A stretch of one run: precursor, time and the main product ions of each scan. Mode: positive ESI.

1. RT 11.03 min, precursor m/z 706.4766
Major (15-100%): [706.4759]
Minor (0-15%): [409.2629; 123.0407; 438.2828; 467.3041; 329.1550; 679.4534; 117.0901; 447.2877; 496.3259]

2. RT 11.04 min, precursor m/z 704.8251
Major (15-100%): [438.2821; 329.1530; 447.2863; 389.2471; 679.4566; 467.3048; 621.4144; 255.1183; 409.2628; 438.7847]

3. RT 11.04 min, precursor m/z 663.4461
Major (15-100%): [495.2619; 551.3248; 496.2643; 123.0426; 439.1967; 552.3264; 329.1556; 607.3850; 197.0764; 137.0574]

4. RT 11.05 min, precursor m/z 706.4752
Major (15-100%): [706.4756]
Minor (0-15%): [438.2845; 467.3024; 447.2880; 409.2614; 496.3233; 389.2459; 123.0399; 621.4143; 679.4529]

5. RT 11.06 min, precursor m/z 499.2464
Major (15-100%): [123.0401; 255.1189; 181.0818; 193.0818; 197.0754; 237.1089; 137.0552; 209.0753; 499.2469; 195.0990]

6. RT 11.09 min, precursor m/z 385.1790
Major (15-100%): [255.1174; 123.0402; 183.0603; 181.0799; 137.0546; 121.0607; 197.0772; 253.1036; 195.0961; 223.0936]

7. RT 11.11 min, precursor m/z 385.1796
Major (15-100%): [255.1189; 183.0615; 123.0406; 181.0819; 137.0553; 197.0760; 121.0599; 237.1076; 223.0913; 193.0814]

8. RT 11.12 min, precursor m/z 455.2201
Major (15-100%): [123.0402; 209.0755; 181.0814; 197.0764; 137.0566; 193.0816; 267.1181; 195.0972; 237.1081; 179.0662]

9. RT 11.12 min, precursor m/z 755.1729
Major (15-100%): [755.1729]
Minor (0-15%): [123.0399; 706.4785; 137.0570; 181.0826; 237.1095; 706.1391; 209.0751; 255.1188; 211.0921]

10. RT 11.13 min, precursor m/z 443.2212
Major (15-100%): [123.0407; 255.1175; 237.1067; 181.0824; 137.0558; 223.0916; 197.0753; 183.0610; 177.0875; 121.0619]

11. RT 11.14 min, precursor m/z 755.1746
Major (15-100%): [755.1738]
Minor (0-15%): [123.0404; 181.0808; 237.1078; 329.1546; 255.1204; 211.0911; 753.3867; 195.0963; 197.0757]

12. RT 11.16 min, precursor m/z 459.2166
Major (15-100%): [255.1169; 123.0411; 197.0761; 181.0820; 137.0553; 195.0987; 183.0609; 269.1333; 457.3497; 329.1533]

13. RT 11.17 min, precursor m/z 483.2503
Major (15-100%): [123.0397; 209.0764; 181.0820; 237.1082; 235.1280; 195.0977; 481.2401; 223.0932; 137.0567; 295.1482]

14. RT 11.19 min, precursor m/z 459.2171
Major (15-100%): [123.0406; 255.1169; 181.0819; 197.0760; 137.0560; 183.0600; 269.1342; 457.3438; 237.1093; 209.0759]

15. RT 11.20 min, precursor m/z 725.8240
Major (15-100%): [725.8226]
Minor (0-15%): [685.4312; 197.0773; 686.4368; 181.0824; 123.0411; 193.0811; 329.1555; 447.2889; 137.0576]

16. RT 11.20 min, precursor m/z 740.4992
Major (15-100%): [740.4984]
Minor (0-15%): [123.0397; 181.0812; 237.1078; 209.0768; 197.0772; 329.1545; 137.0567; 223.0937; 195.0961]

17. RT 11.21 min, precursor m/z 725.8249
Major (15-100%): [725.8232]
Minor (0-15%): [685.4296; 123.0405; 467.3048; 197.0766; 409.2627; 438.2854; 686.4351; 255.1182; 329.1554]

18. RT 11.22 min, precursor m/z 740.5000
Major (15-100%): [740.4991]
Minor (0-15%): [197.0771; 123.0404; 255.1177; 137.0565; 311.1428; 329.1597; 181.0811; 195.0973; 237.1077]

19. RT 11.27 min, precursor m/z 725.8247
Major (15-100%): [725.8242]
Minor (0-15%): [685.4323; 409.2625; 438.2843; 496.3260; 467.3051; 447.2885; 380.2417; 525.3467; 389.2461]

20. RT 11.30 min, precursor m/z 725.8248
Major (15-100%): [725.8245]
Minor (0-15%): [685.4294; 467.3049; 380.2432; 438.2853; 679.4569; 123.0405; 389.2467; 409.2640; 496.3273]

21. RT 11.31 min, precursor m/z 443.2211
Major (15-100%): [123.0402; 197.0759; 255.1172; 237.1084; 181.0810; 137.0547; 193.0812; 209.0784; 251.1234; 223.0906]

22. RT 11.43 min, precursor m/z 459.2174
Major (15-100%): [123.0410; 255.1182; 181.0812; 197.0767; 137.0555; 183.0606; 195.0976; 329.1566; 269.1336; 457.3421]

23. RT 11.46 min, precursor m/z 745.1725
Major (15-100%): [745.1721]
Minor (0-15%): [123.0410; 181.0826; 237.1077; 438.2838; 195.0988; 496.3257; 380.2436; 137.0574; 197.0777]

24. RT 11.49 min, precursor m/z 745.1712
Major (15-100%): [745.1723]
Minor (0-15%): [123.0400; 438.2830; 197.0759; 137.0560; 329.1547; 255.1178; 409.2633; 385.1780; 737.4927]

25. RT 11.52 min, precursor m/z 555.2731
Major (15-100%): [123.0405; 237.1091; 195.0980; 209.0768; 181.0831; 193.0834; 552.6353; 311.1446; 137.0558; 553.2900]

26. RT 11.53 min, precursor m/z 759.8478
Major (15-100%): [759.8479]
Minor (0-15%): [123.0405; 137.0555; 197.0770; 385.1801; 329.1530; 255.1172; 181.0831; 237.1068; 193.0821]

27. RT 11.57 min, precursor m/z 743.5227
Major (15-100%): [123.0405; 409.2645; 447.2929; 467.3073; 496.3288; 255.1187; 438.2873; 137.0571; 380.2419; 197.0767]

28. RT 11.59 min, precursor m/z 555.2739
Major (15-100%): [123.0406; 181.0825; 197.0775; 237.1084; 552.6328; 209.0770; 193.0834; 137.0574; 223.0926; 195.0979]

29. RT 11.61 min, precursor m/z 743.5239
Major (15-100%): [496.3296; 123.0414; 409.2653; 197.0763; 438.2852; 181.0821; 380.2440; 329.1555; 237.1086; 679.4562]

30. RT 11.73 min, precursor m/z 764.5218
Major (15-100%): [764.5206]
Minor (0-15%): [123.0409; 255.1194; 329.1518; 403.1943; 209.0783; 409.2635; 137.0567; 197.0754; 369.1885]

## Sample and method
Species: Mus musculus
MS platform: maXis
Study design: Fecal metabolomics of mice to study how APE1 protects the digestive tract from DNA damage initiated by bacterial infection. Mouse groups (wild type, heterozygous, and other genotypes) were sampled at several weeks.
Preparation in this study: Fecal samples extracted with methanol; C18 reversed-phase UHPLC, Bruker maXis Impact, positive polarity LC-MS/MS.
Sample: method: C18 RP-UHPLC, positive mode, maXis Impact; material: feces; extract: methanol
Project: SEED Mouse Fecal
Keywords: mouse, fecal, SEED
MassIVE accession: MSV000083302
